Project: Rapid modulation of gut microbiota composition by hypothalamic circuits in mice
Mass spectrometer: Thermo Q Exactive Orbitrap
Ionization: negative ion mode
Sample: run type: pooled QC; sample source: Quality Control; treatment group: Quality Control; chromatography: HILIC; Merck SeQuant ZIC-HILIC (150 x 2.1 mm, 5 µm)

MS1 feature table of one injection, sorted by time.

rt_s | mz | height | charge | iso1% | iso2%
14 | 90.9805 | 1.1e5 | - | - | -
14 | 167.0473 | 1.8e4 | - | - | -
18 | 221.9031 | 1.4e5 | - | - | -
18 | 330.9186 | 7.4e4 | - | - | -
18 | 164.8402 | 7.0e4 | - | - | -
18 | 208.9348 | 6.5e4 | - | - | -
18 | 150.8877 | 6.4e4 | - | - | -
18 | 170.8717 | 5.8e4 | - | - | -
18 | 170.9452 | 4.2e4 | - | - | -
18 | 229.0164 | 3.5e4 | - | - | -
18 | 114.9929 | 2.3e4 | - | - | -
18 | 142.9740 | 2.2e4 | - | - | -
18 | 237.8613 | 2.2e4 | - | - | -
21 | 114.0208 | 5.4e4 | - | - | -
21 | 235.8646 | 2.4e4 | - | - | -
24 | 89.0251 | 4.9e5 | - | - | -
24 | 92.9287 | 4.0e5 | - | - | -
24 | 108.9032 | 1.2e5 | - | - | -
24 | 228.8998 | 2.7e4 | - | - | -
24 | 174.9650 | 2.2e4 | - | - | -
24 | 197.0230 | 2.1e4 | - | - | -
27 | 145.0525 | 2.6e5 | - | - | -
27 | 131.0369 | 2.4e5 | - | - | -
27 | 136.0528 | 1.2e5 | - | - | -
27 | 109.0420 | 1.2e5 | - | - | -
27 | 171.0681 | 1.1e5 | - | - | -
27 | 159.0680 | 1.1e5 | - | - | -
27 | 134.0372 | 9.0e4 | - | - | -
27 | 149.0479 | 7.5e4 | - | - | -
27 | 175.0626 | 6.4e4 | - | - | -
27 | 189.0782 | 3.9e4 | - | - | -
27 | 149.9892 | 3.7e4 | - | - | -
27 | 187.0623 | 2.3e4 | - | - | -
27 | 168.0313 | 2.2e4 | - | - | -
27 | 191.1081 | 1.9e4 | - | - | -
27 | 127.0526 | 1.9e4 | - | - | -
31 | 94.9259 | 2.7e5 | - | - | -
31 | 183.0052 | 9.6e4 | - | - | -
31 | 329.1526 | 2.7e4 | - | - | -
31 | 227.0932 | 1.8e4 | - | - | -
